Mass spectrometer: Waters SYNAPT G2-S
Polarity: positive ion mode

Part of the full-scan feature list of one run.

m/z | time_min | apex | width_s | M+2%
195.995 | 5.01 | 1.3e3 | 4 | -
329.006 | 5.01 | 1.2e3 | 8 | -
277.998 | 5.01 | 1.2e3 | 4 | -
584.026 | 5.01 | 1.2e3 | 5 | -
493.010 | 5.01 | 9.4e2 | 7 | -
591.001 | 5.01 | 8.0e2 | 5 | -
672.994 | 5.01 | 8.0e2 | 9 | -
755.009 | 5.01 | 7.9e2 | 5 | -
158.019 | 5.01 | 6.5e2 | 10 | -
449.981 | 5.01 | 5.9e2 | 8 | -
263.072 | 5.01 | 5.4e2 | 7 | -
629.045 | 5.01 | 4.3e2 | 10 | -
711.054 | 5.01 | 4.1e2 | 4 | -
383.041 | 5.01 | 4.0e2 | 9 | -
450.975 | 5.01 | 4.0e2 | 6 | -
344.984 | 5.03 | 1.8e3 | 9 | -
233.063 | 5.03 | 1.6e3 | 4 | -
248.149 | 5.03 | 1.5e3 | 5 | -
120.966 | 5.03 | 1.3e3 | 8 | -
180.990 | 5.03 | 1.3e3 | 4 | -
344.997 | 5.03 | 9.0e2 | 4 | -
508.992 | 5.03 | 8.4e2 | 7 | -
433.143 | 5.03 | 6.5e2 | 10 | -
406.056 | 5.03 | 5.6e2 | 3 | -
718.945 | 5.03 | 5.4e2 | 5 | -
209.117 | 5.03 | 4.3e2 | 8 | -
546.953 | 5.03 | 4.3e2 | 5 | -
554.942 | 5.03 | 4.1e2 | 6 | -
242.050 | 5.04 | 1.8e3 | 7 | -
218.051 | 5.04 | 7.0e2 | 11 | -
331.038 | 5.04 | 6.4e2 | 5 | -
239.001 | 5.04 | 4.6e2 | 6 | -
136.940 | 5.04 | 4.3e2 | 7 | -
258.025 | 5.04 | 4.2e2 | 5 | -
233.051 | 5.06 | 1.5e3 | 13 | -
198.087 | 5.06 | 1.2e3 | 8 | -
220.069 | 5.06 | 8.6e2 | 8 | -
110.071 | 5.06 | 6.9e2 | 8 | -
144.927 | 5.06 | 6.3e2 | 9 | -
426.989 | 5.06 | 5.2e2 | 5 | -
240.268 | 5.06 | 4.8e2 | 45 | -
333.019 | 5.08 | 8.4e2 | 10 | -
205.052 | 5.08 | 6.4e2 | 10 | -
403.065 | 5.08 | 5.6e2 | 9 | -
337.089 | 5.08 | 4.7e2 | 11 | -
348.992 | 5.08 | 4.5e2 | 12 | -
141.066 | 5.10 | 1.5e3 | 7 | -
411.161 | 5.10 | 1.5e3 | 10 | -
251.136 | 5.10 | 1.4e3 | 9 | -
311.036 | 5.10 | 8.9e2 | 11 | -
255.134 | 5.10 | 8.0e2 | 7 | -
181.008 | 5.10 | 7.1e2 | 10 | -
247.091 | 5.10 | 6.6e2 | 6 | -
235.009 | 5.10 | 6.2e2 | 10 | -
427.137 | 5.10 | 5.2e2 | 9 | -
206.044 | 5.10 | 5.1e2 | 12 | -
248.097 | 5.10 | 4.0e2 | 9 | -
325.139 | 5.11 | 9.1e2 | 7 | -
263.136 | 5.11 | 8.0e2 | 8 | -
166.084 | 5.11 | 6.0e2 | 13 | -
347.120 | 5.11 | 4.3e2 | 7 | -
293.062 | 5.14 | 1.9e3 | 5 | -
144.047 | 5.14 | 1.6e3 | 9 | -
226.116 | 5.14 | 1.5e3 | 6 | -
174.087 | 5.14 | 6.8e2 | 25 | -
267.108 | 5.14 | 6.3e2 | 8 | -
158.129 | 5.14 | 4.9e2 | 7 | -
337.251 | 5.16 | 8.3e2 | 7 | -
271.059 | 5.16 | 8.1e2 | 6 | -
190.044 | 5.16 | 6.5e2 | 6 | -
113.023 | 5.16 | 6.4e2 | 13 | -
221.003 | 5.16 | 5.8e2 | 8 | -
413.121 | 5.16 | 4.0e2 | 10 | -
201.073 | 5.18 | 2.2e3 | 4 | -
303.070 | 5.18 | 1.8e3 | 6 | -
341.026 | 5.18 | 1.3e3 | 4 | -
304.073 | 5.18 | 6.6e2 | 4 | -
262.077 | 5.18 | 6.5e2 | 7 | -
609.298 | 5.18 | 6.2e2 | 6 | -
258.131 | 5.18 | 6.0e2 | 6 | -
223.054 | 5.18 | 5.7e2 | 8 | -
200.010 | 5.19 | 9.0e2 | 8 | -
303.190 | 5.19 | 8.1e2 | 5 | -
447.089 | 5.19 | 7.6e2 | 5 | -
124.024 | 5.19 | 7.3e2 | 30 | -
348.067 | 5.19 | 7.0e2 | 5 | -
132.044 | 5.19 | 6.0e2 | 7 | -
262.037 | 5.19 | 5.9e2 | 7 | -
197.053 | 5.19 | 4.5e2 | 12 | -
157.060 | 5.21 | 1.3e3 | 8 | -
216.031 | 5.21 | 1.0e3 | 5 | -
183.073 | 5.21 | 6.7e2 | 4 | -
383.050 | 5.21 | 5.0e2 | 9 | -
256.069 | 5.21 | 4.6e2 | 6 | -
136.075 | 5.21 | 4.4e2 | 8 | -
130.086 | 5.21 | 4.3e2 | 8 | -
236.148 | 5.21 | 4.2e2 | 5 | -
376.041 | 5.23 | 2.3e3 | 7 | 12
240.095 | 5.23 | 1.6e3 | 10 | -
398.023 | 5.23 | 1.5e3 | 8 | -
132.101 | 5.23 | 1.2e3 | 7 | -
186.087 | 5.23 | 1.1e3 | 5 | -
111.055 | 5.23 | 9.1e2 | 8 | -
177.024 | 5.23 | 7.9e2 | 9 | -
155.042 | 5.23 | 7.4e2 | 6 | -
719.124 | 5.23 | 7.3e2 | 4 | -
245.148 | 5.23 | 6.8e2 | 11 | -
536.085 | 5.23 | 5.0e2 | 5 | -
141.065 | 5.24 | 1.4e3 | 7 | -
159.028 | 5.24 | 6.1e2 | 9 | -
307.135 | 5.24 | 5.9e2 | 9 | -
323.111 | 5.24 | 5.8e2 | 5 | -
741.110 | 5.24 | 5.6e2 | 5 | -
270.154 | 5.24 | 4.0e2 | 11 | -
307.138 | 5.26 | 7.5e2 | 10 | -
255.133 | 5.28 | 1.9e3 | 8 | -
254.110 | 5.28 | 1.0e3 | 5 | -
333.141 | 5.28 | 5.6e2 | 9 | -
240.122 | 5.30 | 2.3e3 | 6 | -
277.153 | 5.30 | 4.2e2 | 4 | -
146.081 | 5.31 | 1.1e3 | 9 | -
269.110 | 5.31 | 7.4e2 | 6 | -
100.075 | 5.31 | 6.7e2 | 9 | -
705.378 | 5.33 | 1.5e3 | 5 | -
146.117 | 5.33 | 1.0e3 | 6 | -
242.157 | 5.33 | 8.1e2 | 17 | -
176.128 | 5.33 | 4.7e2 | 11 | -
331.077 | 5.33 | 4.3e2 | 5 | -
121.039 | 5.33 | 4.1e2 | 5 | -
293.121 | 5.35 | 2.2e3 | 9 | -
233.051 | 5.35 | 2.1e3 | 6 | -
130.050 | 5.35 | 2.1e3 | 5 | -
249.025 | 5.35 | 1.3e3 | 5 | -
194.042 | 5.35 | 8.3e2 | 7 | -
264.998 | 5.35 | 6.2e2 | 5 | -
294.181 | 5.35 | 6.1e2 | 15 | -
227.044 | 5.35 | 5.4e2 | 5 | -
186.106 | 5.35 | 5.4e2 | 12 | -
230.095 | 5.35 | 5.3e2 | 4 | -
261.123 | 5.36 | 1.6e3 | 7 | -
309.095 | 5.36 | 1.2e3 | 7 | -
253.129 | 5.36 | 8.1e2 | 7 | -
229.129 | 5.36 | 8.0e2 | 8 | -
343.063 | 5.36 | 7.4e2 | 10 | -
166.097 | 5.36 | 5.8e2 | 10 | -
161.111 | 5.36 | 5.7e2 | 8 | -
383.093 | 5.36 | 5.0e2 | 9 | -
242.101 | 5.36 | 4.6e2 | 10 | -
459.136 | 5.36 | 4.1e2 | 8 | -
304.165 | 5.38 | 2.2e3 | 13 | -
221.128 | 5.38 | 1.5e3 | 13 | -
279.169 | 5.38 | 8.8e2 | 17 | -
307.099 | 5.38 | 7.2e2 | 13 | -
262.128 | 5.38 | 5.2e2 | 8 | -
240.053 | 5.41 | 7.0e2 | 7 | -
486.501 | 5.41 | 4.0e2 | 11 | -
110.071 | 5.43 | 1.6e3 | 6 | -
181.037 | 5.43 | 1.1e3 | 7 | -
152.081 | 5.43 | 1.1e3 | 6 | -
156.076 | 5.43 | 8.8e2 | 6 | -
203.019 | 5.43 | 7.2e2 | 13 | -
180.076 | 5.43 | 5.9e2 | 8 | -
134.096 | 5.43 | 5.2e2 | 11 | -
120.011 | 5.43 | 4.6e2 | 5 | -
305.109 | 5.43 | 4.6e2 | 10 | -
187.045 | 5.44 | 1.7e3 | 14 | -
153.041 | 5.44 | 9.9e2 | 4 | -
307.065 | 5.44 | 4.8e2 | 4 | -
136.014 | 5.44 | 4.6e2 | 6 | -
282.180 | 5.46 | 6.0e2 | 16 | -
239.138 | 5.50 | 1.0e3 | 16 | -
204.134 | 5.50 | 9.7e2 | 6 | -
104.070 | 5.50 | 8.7e2 | 5 | -
413.122 | 5.50 | 7.8e2 | 5 | -
214.119 | 5.50 | 5.6e2 | 5 | -
278.123 | 5.50 | 4.8e2 | 9 | -
227.139 | 5.50 | 4.4e2 | 16 | -
102.066 | 5.50 | 4.3e2 | 11 | -
190.098 | 5.50 | 4.0e2 | 7 | -
234.108 | 5.51 | 8.2e2 | 12 | -
200.103 | 5.51 | 5.1e2 | 6 | -
252.159 | 5.51 | 4.9e2 | 8 | -
147.091 | 5.51 | 4.2e2 | 13 | -
195.113 | 5.51 | 4.2e2 | 13 | -
265.128 | 5.51 | 4.0e2 | 11 | -
280.165 | 5.53 | 9.1e2 | 14 | -
326.086 | 5.53 | 5.6e2 | 7 | -
211.106 | 5.53 | 4.9e2 | 9 | -
298.091 | 5.53 | 4.7e2 | 11 | -
231.170 | 5.53 | 4.2e2 | 13 | -
758.222 | 5.53 | 4.1e2 | 12 | -
382.050 | 5.55 | 1.8e3 | 7 | -
200.011 | 5.55 | 1.3e3 | 5 | -
127.050 | 5.55 | 1.1e3 | 7 | -
697.148 | 5.55 | 1.0e3 | 4 | -
159.028 | 5.55 | 9.9e2 | 5 | -
307.137 | 5.55 | 9.5e2 | 4 | -
185.091 | 5.55 | 9.3e2 | 6 | -
333.151 | 5.55 | 6.7e2 | 6 | -
144.045 | 5.55 | 6.6e2 | 9 | -
211.108 | 5.55 | 6.5e2 | 8 | -
192.123 | 5.55 | 5.2e2 | 7 | -
116.050 | 5.55 | 5.0e2 | 4 | -
323.111 | 5.55 | 5.0e2 | 6 | -
224.091 | 5.56 | 1.5e3 | 7 | -
242.157 | 5.56 | 1.1e3 | 13 | -
256.069 | 5.56 | 9.9e2 | 5 | -
197.053 | 5.56 | 8.0e2 | 4 | -
242.113 | 5.56 | 6.5e2 | 5 | -
196.096 | 5.56 | 5.5e2 | 10 | -
180.028 | 5.56 | 5.4e2 | 4 | -
223.069 | 5.56 | 4.5e2 | 6 | -
230.113 | 5.56 | 4.5e2 | 13 | -
114.054 | 5.56 | 4.4e2 | 23 | -
227.103 | 5.56 | 4.3e2 | 4 | -
144.102 | 5.58 | 1.3e3 | 31 | -
297.143 | 5.58 | 1.2e3 | 7 | -
269.122 | 5.58 | 9.0e2 | 6 | -
325.088 | 5.58 | 8.2e2 | 7 | -
187.107 | 5.58 | 7.0e2 | 9 | -
186.113 | 5.58 | 5.7e2 | 6 | -
256.117 | 5.58 | 5.1e2 | 6 | -
255.144 | 5.58 | 4.8e2 | 8 | -
334.175 | 5.60 | 1.3e3 | 14 | -
269.125 | 5.60 | 1.0e3 | 9 | -
245.149 | 5.60 | 9.3e2 | 10 | -
155.043 | 5.60 | 9.1e2 | 5 | -
209.128 | 5.60 | 6.4e2 | 27 | -
351.066 | 5.60 | 6.2e2 | 9 | -
213.123 | 5.60 | 6.2e2 | 10 | -
129.066 | 5.60 | 6.0e2 | 5 | -
126.054 | 5.60 | 4.5e2 | 14 | -
199.108 | 5.60 | 4.3e2 | 6 | -
684.199 | 5.60 | 4.3e2 | 22 | -
269.173 | 5.60 | 4.2e2 | 6 | -
216.030 | 5.60 | 4.2e2 | 4 | -
144.112 | 5.60 | 4.1e2 | 9 | -
241.129 | 5.62 | 2.2e3 | 7 | 13
155.081 | 5.62 | 1.9e3 | 12 | -
275.159 | 5.62 | 1.1e3 | 16 | -
189.087 | 5.62 | 1.0e3 | 10 | -
335.094 | 5.62 | 9.3e2 | 8 | -
166.097 | 5.62 | 8.4e2 | 6 | -
290.149 | 5.62 | 7.7e2 | 15 | -
381.172 | 5.62 | 6.8e2 | 6 | -
346.053 | 5.62 | 6.4e2 | 5 | -
311.133 | 5.62 | 5.9e2 | 11 | -
307.097 | 5.62 | 5.6e2 | 15 | -
256.165 | 5.62 | 5.6e2 | 9 | -
327.010 | 5.62 | 4.3e2 | 4 | -
293.121 | 5.63 | 1.8e3 | 6 | -
113.023 | 5.63 | 1.6e3 | 6 | -
203.138 | 5.63 | 1.5e3 | 6 | -
309.095 | 5.63 | 1.4e3 | 5 | -
311.037 | 5.63 | 1.3e3 | 6 | -
152.056 | 5.63 | 9.8e2 | 7 | -
229.129 | 5.63 | 7.8e2 | 8 | -
290.123 | 5.63 | 6.1e2 | 27 | -
348.992 | 5.63 | 4.6e2 | 6 | -
335.109 | 5.65 | 1.6e3 | 6 | -
100.075 | 5.65 | 5.7e2 | 6 | -
307.100 | 5.65 | 5.5e2 | 6 | -
143.117 | 5.65 | 5.3e2 | 9 | -
158.117 | 5.65 | 4.3e2 | 11 | -
184.094 | 5.68 | 5.3e2 | 5 | -
125.021 | 5.68 | 5.1e2 | 6 | -
271.059 | 5.70 | 1.2e3 | 9 | -
261.123 | 5.70 | 1.1e3 | 6 | -
281.099 | 5.70 | 5.3e2 | 8 | -
170.032 | 5.78 | 5.4e2 | 15 | -
154.058 | 5.80 | 5.7e2 | 16 | -
251.141 | 5.80 | 4.3e2 | 8 | -
136.048 | 5.82 | 1.4e3 | 14 | -
133.073 | 5.83 | 9.2e2 | 12 | -
269.124 | 5.83 | 4.6e2 | 4 | -
212.034 | 5.83 | 4.1e2 | 14 | -
115.050 | 5.85 | 5.6e2 | 12 | -
525.284 | 5.87 | 1.3e3 | 4 | -
323.218 | 5.87 | 9.7e2 | 5 | -
394.214 | 5.87 | 9.5e2 | 5 | -
196.057 | 5.87 | 5.6e2 | 13 | -
825.376 | 5.87 | 5.1e2 | 5 | -
416.194 | 5.87 | 5.1e2 | 12 | -
285.128 | 5.87 | 4.9e2 | 13 | -
809.402 | 5.87 | 4.5e2 | 5 | -
114.066 | 5.88 | 1.8e3 | 15 | -
787.419 | 5.88 | 4.0e2 | 4 | -
154.134 | 5.90 | 4.3e2 | 13 | -
310.175 | 5.92 | 5.9e2 | 9 | -
143.033 | 5.92 | 4.5e2 | 10 | -
592.294 | 5.95 | 1.3e3 | 11 | -
244.128 | 5.95 | 9.0e2 | 7 | -
264.158 | 5.95 | 8.5e2 | 6 | -
132.101 | 5.95 | 4.1e2 | 5 | -
271.060 | 5.96 | 1.8e3 | 5 | -
281.098 | 5.96 | 7.7e2 | 8 | -
152.070 | 5.96 | 6.3e2 | 6 | -
198.123 | 5.96 | 5.4e2 | 8 | -
159.044 | 5.96 | 4.4e2 | 6 | -
168.065 | 5.98 | 7.1e2 | 9 | -
152.037 | 5.98 | 4.7e2 | 5 | -
227.089 | 5.98 | 4.0e2 | 5 | -
266.151 | 6.00 | 8.4e2 | 7 | -
332.132 | 6.00 | 6.1e2 | 7 | -
238.143 | 6.02 | 4.4e2 | 8 | -
297.772 | 6.02 | 4.1e2 | 5 | -
173.092 | 6.03 | 9.8e2 | 11 | -
128.070 | 6.03 | 5.3e2 | 8 | -
382.110 | 6.03 | 4.5e2 | 8 | -
297.710 | 6.03 | 4.4e2 | 16 | -
211.116 | 6.03 | 4.4e2 | 24 | -
313.122 | 6.03 | 4.2e2 | 4 | -
143.082 | 6.03 | 4.1e2 | 12 | -
298.091 | 6.05 | 1.3e3 | 6 | -
382.105 | 6.05 | 4.3e2 | 6 | -
283.139 | 6.07 | 1.2e3 | 7 | -
111.055 | 6.07 | 8.9e2 | 13 | -
316.210 | 6.07 | 8.2e2 | 5 | -
159.076 | 6.07 | 6.1e2 | 6 | -
305.119 | 6.07 | 4.6e2 | 6 | -
101.034 | 6.07 | 4.6e2 | 12 | -
190.118 | 6.08 | 2.1e3 | 10 | 12
156.101 | 6.08 | 1.6e3 | 6 | -
367.109 | 6.08 | 7.6e2 | 14 | -
167.070 | 6.08 | 7.4e2 | 9 | -
246.079 | 6.08 | 4.8e2 | 7 | -
243.142 | 6.08 | 4.6e2 | 7 | -
189.087 | 6.10 | 1.8e3 | 6 | -
583.142 | 6.10 | 4.7e2 | 9 | -
216.096 | 6.10 | 4.7e2 | 8 | -
234.108 | 6.10 | 4.5e2 | 10 | -
125.090 | 6.10 | 4.4e2 | 10 | -
144.113 | 6.10 | 4.0e2 | 11 | -
180.101 | 6.12 | 1.4e3 | 12 | -
273.180 | 6.12 | 1.0e3 | 16 | -
317.078 | 6.12 | 7.5e2 | 6 | -
112.075 | 6.12 | 4.8e2 | 16 | -
758.216 | 6.12 | 4.7e2 | 19 | -
128.081 | 6.14 | 2.2e3 | 11 | -
338.085 | 6.14 | 1.7e3 | 8 | -
104.070 | 6.14 | 1.7e3 | 12 | -
684.198 | 6.14 | 5.6e2 | 9 | -
211.144 | 6.15 | 7.8e2 | 7 | -
245.112 | 6.15 | 6.9e2 | 9 | -
231.160 | 6.15 | 6.7e2 | 6 | -
175.107 | 6.15 | 6.2e2 | 10 | -
219.047 | 6.15 | 5.0e2 | 11 | -
297.679 | 6.15 | 5.0e2 | 9 | -
194.117 | 6.17 | 2.1e3 | 19 | -
279.133 | 6.17 | 1.8e3 | 19 | -
164.070 | 6.17 | 1.3e3 | 17 | -
126.055 | 6.17 | 1.3e3 | 26 | -
335.099 | 6.17 | 8.0e2 | 5 | -
297.700 | 6.17 | 6.0e2 | 14 | -
243.065 | 6.17 | 4.9e2 | 6 | -
180.086 | 6.19 | 5.6e2 | 12 | -
211.109 | 6.19 | 4.9e2 | 6 | -
297.624 | 6.19 | 4.0e2 | 7 | -
592.294 | 6.22 | 1.8e3 | 6 | -
141.066 | 6.22 | 1.5e3 | 5 | -
273.107 | 6.22 | 1.1e3 | 5 | -
325.112 | 6.22 | 8.1e2 | 12 | -
246.079 | 6.22 | 7.6e2 | 5 | -
228.068 | 6.22 | 7.5e2 | 9 | -
259.078 | 6.22 | 5.7e2 | 6 | -
109.076 | 6.22 | 5.4e2 | 20 | -
297.107 | 6.22 | 4.7e2 | 8 | -
362.100 | 6.22 | 4.0e2 | 6 | -
163.060 | 6.23 | 1.7e3 | 14 | -
286.176 | 6.23 | 1.4e3 | 8 | -
432.085 | 6.23 | 1.3e3 | 8 | -
130.097 | 6.23 | 1.3e3 | 7 | -
335.072 | 6.23 | 1.2e3 | 8 | -
410.104 | 6.23 | 1.2e3 | 7 | -
311.159 | 6.23 | 1.1e3 | 6 | -
448.059 | 6.23 | 1.0e3 | 7 | -
315.164 | 6.23 | 8.0e2 | 4 | -
289.091 | 6.23 | 7.2e2 | 13 | -
191.049 | 6.23 | 5.0e2 | 7 | -
360.149 | 6.23 | 4.5e2 | 15 | -
367.148 | 6.25 | 2.1e3 | 12 | -
316.212 | 6.25 | 1.6e3 | 4 | -
380.153 | 6.25 | 4.7e2 | 7 | -
298.093 | 6.27 | 1.6e3 | 10 | -
341.170 | 6.27 | 1.3e3 | 7 | -
154.049 | 6.27 | 9.5e2 | 8 | -
270.063 | 6.27 | 9.3e2 | 7 | -
296.131 | 6.27 | 7.1e2 | 19 | -
203.103 | 6.27 | 6.7e2 | 7 | -
122.060 | 6.27 | 6.7e2 | 5 | -
252.053 | 6.27 | 4.2e2 | 12 | -
298.091 | 6.28 | 1.6e3 | 12 | -
508.272 | 6.28 | 8.0e2 | 6 | -
305.120 | 6.28 | 5.5e2 | 7 | -
237.122 | 6.28 | 5.4e2 | 10 | -
101.059 | 6.28 | 5.0e2 | 4 | -
321.094 | 6.28 | 4.2e2 | 9 | -
346.221 | 6.30 | 1.5e3 | 10 | -
142.086 | 6.30 | 1.3e3 | 8 | -
216.123 | 6.30 | 8.9e2 | 9 | -
